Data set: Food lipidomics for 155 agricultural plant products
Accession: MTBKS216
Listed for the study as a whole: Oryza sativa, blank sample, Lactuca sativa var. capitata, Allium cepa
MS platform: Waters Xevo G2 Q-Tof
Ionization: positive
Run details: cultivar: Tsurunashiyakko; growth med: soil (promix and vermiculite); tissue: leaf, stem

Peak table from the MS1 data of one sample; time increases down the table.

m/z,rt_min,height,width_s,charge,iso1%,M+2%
767.652,8.39,3.7e2,10,-,-,-
695.473,8.39,3.4e2,3,-,-,-
966.834,8.39,3.3e2,2,-,-,-
427.380,8.39,3.3e2,3,-,-,-
1037.895,8.39,3.1e2,3,-,-,-
863.783,8.39,8.2e2,2,-,-,-
714.503,8.39,7.0e2,3,-,-,-
575.503,8.39,5.7e2,1,-,-,-
716.526,8.39,5.6e2,1,-,-,-
872.574,8.40,9.8e2,3,-,-,-
973.861,8.40,6.9e2,2,-,-,-
606.613,8.40,5.9e2,4,-,-,-
713.497,8.40,5.5e2,1,-,-,-
538.434,8.40,4.7e2,3,-,-,-
750.622,8.40,4.4e2,2,-,-,-
993.821,8.40,3.4e2,2,-,-,-
997.855,8.40,3.0e2,3,-,-,-
410.385,8.40,8.3e2,4,-,-,-
836.756,8.40,8.0e2,2,-,-,-
712.476,8.40,3.8e2,2,-,-,-
940.829,8.40,3.6e2,2,-,-,-
167.040,8.40,2.9e2,2,-,-,-
690.505,8.40,8.9e2,8,-,-,-
338.344,8.40,6.2e2,8,-,-,-
976.852,8.40,5.6e2,2,-,-,-
1085.712,8.40,5.2e2,2,-,-,-
861.781,8.40,4.6e2,2,-,-,-
775.707,8.40,4.2e2,2,-,-,-
679.613,8.40,4.1e2,2,-,-,-
999.884,8.40,3.8e2,3,-,-,-
749.629,8.41,1.0e3,2,-,-,-
893.531,8.41,8.0e2,1,-,-,-
972.874,8.41,7.5e2,4,-,-,-
824.771,8.41,7.2e2,2,-,-,-
217.195,8.41,4.2e2,6,-,-,-
852.811,8.41,4.1e2,2,-,-,-
391.281,8.41,1.6e3,2,-,-,-
996.870,8.41,1.0e3,5,-,-,-
977.818,8.41,5.5e2,3,1,51,-
279.152,8.41,4.8e2,1,-,-,-
167.034,8.41,4.4e2,5,-,-,-
392.297,8.41,3.1e2,2,-,-,-
764.728,8.42,3.4e2,2,-,-,-
190.957,8.42,1.3e3,3,-,-,-
872.561,8.42,6.9e2,2,-,-,-
827.699,8.42,3.7e2,2,-,-,-
1202.339,8.42,3.6e2,4,1,95,-
835.759,8.42,3.3e2,4,-,-,-
690.620,8.42,2.9e2,4,-,-,-
391.284,8.43,1.5e3,37,-,-,-
1035.894,8.43,7.2e2,3,-,-,-
864.781,8.43,5.5e2,1,-,-,-
171.149,8.43,4.1e2,2,-,-,-
810.702,8.43,3.6e2,2,-,-,-
209.083,8.43,3.2e2,4,-,-,-
695.464,8.43,3.0e2,5,-,-,-
756.546,8.43,8.9e2,3,-,-,-
834.741,8.43,7.8e2,1,-,-,-
689.488,8.43,5.8e2,3,-,-,-
908.512,8.43,3.9e2,3,-,-,-
1091.954,8.43,3.4e2,2,-,-,-
764.723,8.43,3.3e2,3,-,-,-
712.490,8.44,7.5e2,5,-,-,-
886.796,8.44,5.7e2,2,-,-,-
892.521,8.44,5.2e2,4,-,-,-
538.454,8.44,4.9e2,2,-,-,-
792.564,8.44,4.8e2,2,-,-,-
710.481,8.44,4.4e2,4,-,-,-
395.370,8.44,4.1e2,3,-,-,-
711.471,8.44,4.0e2,2,-,-,-
757.566,8.44,4.0e2,3,-,-,-
149.930,8.44,1.4e3,3,-,-,-
757.547,8.44,6.1e2,4,-,-,-
774.719,8.44,4.0e2,4,-,-,-
984.897,8.44,3.5e2,4,-,-,-
811.752,8.45,1.1e3,5,-,-,-
766.653,8.45,4.6e2,6,-,-,-
717.435,8.46,5.3e2,2,-,-,-
784.550,8.46,3.8e2,3,-,-,-
889.803,8.47,1.3e3,6,1,90,-
279.165,8.47,6.8e2,4,-,-,-
863.800,8.47,6.4e2,2,-,-,-
167.034,8.47,5.0e2,4,-,-,-
767.640,8.48,4.9e2,2,-,-,-
873.573,8.48,3.5e2,5,-,-,-
862.787,8.48,3.1e2,5,-,-,-
762.719,8.48,1.1e3,2,-,-,-
890.818,8.48,8.7e2,2,-,-,-
780.542,8.48,4.7e2,2,-,-,-
429.375,8.48,4.3e2,3,-,-,-
778.529,8.48,4.1e2,4,-,-,-
1143.358,8.48,3.7e2,3,-,-,-
907.493,8.48,3.5e2,3,-,-,-
786.599,8.48,3.1e2,2,-,-,-
925.809,8.48,1.5e3,2,-,-,-
994.849,8.48,7.5e2,1,-,-,-
853.731,8.48,6.0e2,3,1,57,-
983.890,8.48,5.9e2,1,-,-,-
982.900,8.48,5.2e2,8,-,-,-
171.144,8.48,5.2e2,1,-,-,-
338.346,8.48,4.2e2,2,-,-,-
782.763,8.48,3.0e2,1,-,-,-
836.780,8.49,1.2e3,3,-,-,-
852.779,8.49,9.8e2,5,-,-,-
689.483,8.49,8.7e2,2,-,-,-
891.789,8.49,8.2e2,2,-,-,-
714.509,8.49,3.8e2,1,-,-,-
188.960,8.49,9.6e2,6,-,-,-
149.025,8.49,9.6e2,23,-,-,-
758.551,8.49,4.7e2,2,-,-,-
1144.339,8.49,4.5e2,2,-,-,-
169.136,8.49,4.1e2,3,-,-,-
779.529,8.49,3.0e2,3,-,-,-
338.340,8.50,3.8e2,3,-,-,-
782.562,8.50,3.1e2,2,-,-,-
688.492,8.50,1.3e3,8,-,-,-
926.810,8.50,8.1e2,4,-,-,-
763.721,8.50,7.2e2,6,-,-,-
812.775,8.51,5.6e2,2,-,-,-
892.546,8.51,3.4e2,2,-,-,-
837.770,8.51,1.3e3,3,-,-,-
872.571,8.51,1.0e3,4,-,-,-
190.961,8.51,8.4e2,10,-,-,-
756.561,8.51,6.4e2,5,-,-,-
712.477,8.51,3.7e2,3,-,-,-
915.821,8.52,1.4e3,4,1,46,-
545.506,8.52,1.0e3,4,1,47,-
129.103,8.52,4.5e2,2,-,-,-
925.794,8.52,1.3e3,3,-,-,-
879.758,8.52,5.7e2,3,-,-,-
669.615,8.52,4.7e2,6,-,-,-
917.797,8.52,3.8e2,3,-,-,-
171.134,8.52,3.5e2,1,-,-,-
727.688,8.52,3.0e2,3,-,-,-
689.508,8.53,5.5e2,5,-,-,-
788.764,8.53,4.5e2,6,-,-,-
880.725,8.53,3.7e2,3,-,-,-
615.602,8.54,7.3e2,6,-,-,-
924.594,8.54,6.6e2,4,-,-,-
696.581,8.54,5.4e2,6,-,-,-
217.200,8.54,4.3e2,4,-,-,-
728.675,8.54,3.6e2,2,-,-,-
926.768,8.54,3.4e2,3,-,-,-
676.588,8.54,3.3e2,3,-,-,-
1365.237,8.54,2.9e2,5,-,-,-
838.772,8.55,4.4e2,7,-,-,-
711.552,8.55,3.7e2,6,-,-,-
780.494,8.55,3.3e2,5,-,-,-
982.883,8.55,3.3e2,6,-,-,-
830.719,8.56,7.0e2,5,-,-,-
731.644,8.56,4.6e2,7,-,-,-
535.441,8.56,3.7e2,5,-,-,-
870.620,8.56,3.6e2,5,-,-,-
171.148,8.56,3.4e2,6,-,-,-
837.788,8.57,1.0e3,4,-,-,-
923.597,8.57,9.8e2,3,-,-,-
926.580,8.57,9.7e2,3,-,-,-
149.937,8.57,6.1e2,5,-,-,-
727.664,8.57,4.7e2,7,-,-,-
925.590,8.58,1.3e3,2,-,-,-
279.232,8.58,1.1e3,5,-,-,-
923.580,8.58,8.4e2,7,-,-,-
149.926,8.58,8.0e2,3,-,-,-
1076.920,8.58,7.2e2,10,-,-,-
1077.947,8.58,6.8e2,7,1,53,-
695.574,8.58,6.7e2,3,-,-,-
993.786,8.58,6.4e2,12,-,-,-
1363.188,8.58,5.9e2,3,-,-,-
782.480,8.58,4.3e2,6,-,-,-
983.895,8.58,3.7e2,5,-,-,-
696.556,8.58,3.6e2,7,-,-,-
996.819,8.58,3.3e2,5,-,-,-
758.548,8.58,3.1e2,6,-,-,-
670.620,8.58,3.0e2,4,-,-,-
871.593,8.59,9.3e2,7,-,-,-
942.837,8.59,6.2e2,3,-,-,-
758.561,8.59,5.8e2,10,-,-,-
691.513,8.59,5.7e2,14,-,-,-
903.809,8.59,5.2e2,8,-,-,-
573.495,8.59,4.2e2,13,-,-,-
1035.885,8.59,4.2e2,6,-,-,-
129.099,8.59,3.3e2,9,-,-,-
688.488,8.59,1.2e3,5,-,-,-
837.758,8.59,1.1e3,9,-,-,-
1377.209,8.59,4.8e2,13,-,-,-
941.829,8.59,4.5e2,11,-,-,-
757.565,8.59,3.8e2,4,-,-,-
986.900,8.59,3.0e2,6,-,-,-
1378.223,8.61,8.0e2,4,-,-,-
916.816,8.61,6.5e2,6,-,-,-
537.438,8.62,8.8e2,9,-,-,-
687.611,8.62,8.2e2,7,-,-,-
746.654,8.62,7.8e2,8,-,-,-
825.781,8.62,4.6e2,7,-,-,-
327.310,8.62,3.1e2,6,-,-,-
892.532,8.62,3.0e2,11,-,-,-
217.195,8.64,1.3e3,8,-,-,-
872.578,8.64,1.2e3,5,1,23,-
732.655,8.64,7.3e2,7,1,39,-
412.403,8.64,3.0e2,6,-,-,-
745.664,8.65,1.5e3,6,-,-,-
1391.236,8.65,1.4e3,6,-,-,-
205.197,8.65,1.1e3,7,-,-,-
862.748,8.65,5.8e2,5,-,-,-
392.284,8.65,5.6e2,11,-,-,-
794.503,8.65,5.5e2,6,-,-,-
271.243,8.65,5.0e2,6,-,-,-
682.636,8.65,4.3e2,7,-,-,-
726.579,8.65,4.0e2,6,-,-,-
199.175,8.65,3.9e2,12,-,-,-
711.480,8.65,3.3e2,9,-,-,-
693.434,8.65,3.2e2,6,-,-,-
795.494,8.67,6.2e2,10,1,60,-
245.228,8.67,6.0e2,5,-,-,-
1393.246,8.67,5.8e2,6,1,68,-
231.211,8.67,5.7e2,9,-,-,-
714.512,8.67,5.6e2,9,-,-,-
149.135,8.67,3.6e2,8,-,-,-
842.742,8.67,3.5e2,5,-,-,-
795.507,8.69,1.1e3,8,-,-,-
177.167,8.69,7.2e2,8,-,-,-
711.459,8.69,6.1e2,9,-,-,-
842.766,8.69,5.9e2,6,-,-,-
671.465,8.69,4.8e2,8,-,-,-
993.801,8.69,3.8e2,7,-,-,-
762.705,8.69,3.3e2,9,-,-,-
760.676,8.69,3.0e2,8,-,-,-
756.558,8.70,8.8e2,22,-,-,-
862.790,8.70,7.7e2,9,-,-,-
188.963,8.70,7.6e2,7,-,-,-
1393.223,8.70,6.7e2,6,-,-,-
926.809,8.70,6.3e2,6,-,-,-
894.541,8.70,5.9e2,10,-,-,-
759.562,8.70,3.8e2,6,-,-,-
189.163,8.70,3.7e2,7,-,-,-
802.758,8.72,8.2e2,5,-,-,-
747.674,8.72,6.7e2,7,-,-,-
716.524,8.72,5.1e2,13,-,-,-
710.459,8.72,4.9e2,6,-,-,-
691.495,8.72,3.3e2,10,-,-,-
661.593,8.73,9.9e2,5,1,49,-
383.370,8.73,8.3e2,3,-,-,-
950.834,8.73,8.1e2,5,-,-,-
167.037,8.73,4.8e2,6,-,-,-
693.468,8.73,3.5e2,8,-,-,-
688.499,8.75,1.3e3,8,1,50,-
766.642,8.75,3.6e2,4,-,-,-
724.712,8.76,6.5e2,4,1,32,-
731.644,8.76,5.1e2,6,-,-,-
118.087,8.76,4.2e2,5,-,-,-
537.451,8.76,3.8e2,5,-,-,-
715.509,8.76,2.9e2,14,-,-,-
565.595,8.77,6.6e2,8,-,-,-
781.485,8.77,6.5e2,7,-,-,-
535.454,8.77,5.3e2,5,-,-,-
255.216,8.77,4.8e2,4,-,-,-
693.622,8.77,4.7e2,3,-,-,-
710.473,8.78,7.4e2,6,-,-,-
967.841,8.78,6.4e2,4,-,-,-
865.785,8.78,5.5e2,2,-,-,-
583.614,8.78,3.8e2,3,-,-,-
750.711,8.78,3.8e2,6,-,-,-
169.135,8.78,3.7e2,4,-,-,-
928.810,8.78,3.7e2,3,-,-,-
582.615,8.79,1.1e3,6,1,38,-
700.669,8.79,1.0e3,3,-,-,-
712.497,8.79,6.7e2,10,-,-,-
927.832,8.79,9.8e2,5,-,-,-
537.430,8.79,6.0e2,3,-,-,-
995.845,8.79,6.0e2,4,1,78,-
714.488,8.79,5.5e2,5,-,-,-
424.403,8.80,6.0e2,2,-,-,-
747.595,8.80,3.9e2,6,-,-,-
338.347,8.80,3.1e2,3,-,-,-
871.601,8.80,4.5e2,2,-,-,-
392.297,8.80,4.4e2,3,-,-,-
825.781,8.81,9.6e2,2,-,-,-
1023.877,8.81,9.0e2,2,1,51,-
1005.845,8.81,6.4e2,7,-,-,-
891.814,8.81,5.9e2,3,1,71,-
995.885,8.81,5.3e2,3,-,-,-
749.619,8.81,3.8e2,3,-,-,-
695.460,8.81,3.5e2,10,-,-,-
629.627,8.81,3.2e2,1,-,-,-
841.768,8.81,8.6e2,13,-,-,-
893.544,8.81,8.4e2,17,-,-,-
838.789,8.81,5.3e2,2,-,-,-
1062.957,8.81,3.8e2,4,-,-,-
747.625,8.81,3.5e2,2,-,-,-
279.153,8.81,3.1e2,1,-,-,-
678.631,8.82,8.7e2,1,1,47,-
712.484,8.82,7.8e2,2,-,-,-
190.959,8.82,7.5e2,7,-,-,-
690.521,8.82,7.0e2,7,-,-,-
279.161,8.82,3.2e2,2,-,-,-
646.646,8.82,6.1e2,3,-,-,-
853.776,8.82,5.9e2,3,-,-,-
778.539,8.82,5.7e2,7,-,-,-
968.855,8.82,5.1e2,1,-,-,-
750.697,8.82,3.9e2,3,-,-,-
1060.908,8.82,3.0e2,3,-,-,-
879.825,8.82,3.0e2,3,-,-,-
147.933,8.83,1.3e3,6,-,-,-
690.508,8.83,1.0e3,5,-,-,-
966.818,8.83,9.8e2,4,-,-,-
1060.954,8.83,8.1e2,2,-,-,-
687.593,8.83,6.6e2,2,-,-,-
701.664,8.83,5.3e2,6,1,42,-
689.506,8.83,9.6e2,1,-,-,-
392.291,8.83,4.8e2,2,-,-,-
732.646,8.83,4.4e2,2,-,-,-
1006.842,8.83,4.0e2,7,-,-,-
171.148,8.83,3.0e2,2,-,-,-
750.618,8.83,3.0e2,5,-,-,-
170.129,8.83,1.0e3,7,-,-,-
149.932,8.83,7.2e2,16,-,-,-
780.554,8.83,5.0e2,4,-,-,-
209.083,8.83,4.1e2,2,-,-,-
842.749,8.83,3.6e2,3,-,-,-
693.430,8.84,3.7e2,2,-,-,-
748.676,8.84,3.2e2,2,-,-,-
369.351,8.84,3.2e2,4,-,-,-
853.790,8.84,7.9e2,2,-,-,-
687.608,8.84,7.3e2,4,-,-,-
1024.911,8.84,4.1e2,2,-,-,-
749.611,8.84,3.9e2,2,-,-,-
881.775,8.84,3.9e2,6,-,-,-
995.867,8.84,3.3e2,2,-,-,-
695.452,8.84,3.3e2,5,-,-,-
170.132,8.85,1.0e3,10,-,-,-
338.347,8.85,3.4e2,1,-,-,-
882.610,8.85,3.1e2,3,-,-,-
707.641,8.85,3.0e2,5,-,-,-
710.482,8.85,7.0e2,5,-,-,-
881.751,8.85,5.1e2,4,1,41,-
891.827,8.85,4.7e2,4,-,-,-
392.280,8.85,3.8e2,5,-,-,-
547.518,8.85,2.9e2,4,-,-,-
327.303,8.86,6.2e2,3,-,-,-
879.613,8.86,5.0e2,4,1,59,-
795.697,8.86,4.3e2,4,-,-,-
692.511,8.86,3.7e2,15,-,-,-
836.724,8.86,3.6e2,4,-,-,-
203.177,8.86,3.0e2,7,-,-,-
792.570,8.86,3.0e2,2,-,-,-
167.033,8.86,2.9e2,2,-,-,-
698.682,8.87,5.9e2,2,-,-,-
170.121,8.87,3.5e2,3,-,-,-
881.630,8.88,6.7e2,4,-,-,-
199.171,8.88,3.3e2,4,-,-,-
279.234,8.88,1.5e3,5,-,-,-
190.962,8.88,5.3e2,3,-,-,-
698.672,8.88,5.1e2,4,-,-,-
191.177,8.88,5.0e2,5,-,-,-
699.674,8.88,4.8e2,4,-,-,-
832.764,8.88,4.5e2,4,-,-,-
1079.968,8.88,4.3e2,3,-,-,-
1393.258,8.88,3.3e2,5,-,-,-
698.586,8.89,7.6e2,3,-,-,-
918.831,8.89,6.1e2,4,1,41,-
1010.935,8.89,4.1e2,4,-,-,-
713.566,8.89,3.9e2,5,-,-,-
879.800,8.89,3.6e2,4,-,-,-
171.151,8.89,3.3e2,4,-,-,-
697.590,8.90,8.6e2,7,-,-,-
635.644,8.90,6.2e2,3,-,-,-
634.645,8.90,5.5e2,5,-,-,-
396.376,8.90,5.3e2,8,-,-,-
679.607,8.90,4.2e2,5,-,-,-
747.660,8.90,3.8e2,4,-,-,-
671.468,8.90,3.3e2,7,-,-,-
733.664,8.91,1.0e3,6,1,51,-
690.501,8.91,8.4e2,10,-,-,-
839.787,8.91,7.0e2,8,-,-,-
781.523,8.91,5.2e2,8,-,-,-
573.481,8.91,4.4e2,3,-,-,-
713.474,8.91,3.0e2,8,-,-,-
409.377,8.92,1.4e3,6,1,42,-
894.540,8.92,6.2e2,5,-,-,-
917.819,8.92,5.9e2,3,-,-,-
781.494,8.92,5.4e2,7,-,-,-
713.501,8.92,4.3e2,6,-,-,-
575.497,8.92,4.0e2,4,-,-,-
1372.197,8.92,4.0e2,5,1,74,-
784.601,8.92,3.5e2,7,-,-,-
943.845,8.92,3.2e2,8,-,-,-
872.571,8.94,1.2e3,6,-,-,-
698.607,8.94,4.7e2,5,-,-,-
784.521,8.94,4.1e2,5,-,-,-
713.537,8.94,4.0e2,4,-,-,-
889.538,8.94,3.8e2,4,-,-,-
399.385,8.95,5.7e2,5,-,-,-
954.831,8.95,3.6e2,3,-,-,-
842.783,8.95,3.6e2,7,-,-,-
838.783,8.96,1.1e3,7,-,-,-
864.779,8.96,6.4e2,3,-,-,-
693.456,8.96,5.2e2,4,-,-,-
691.628,8.96,3.5e2,5,-,-,-
1011.932,8.96,3.1e2,6,-,-,-
203.181,8.96,2.9e2,4,-,-,-
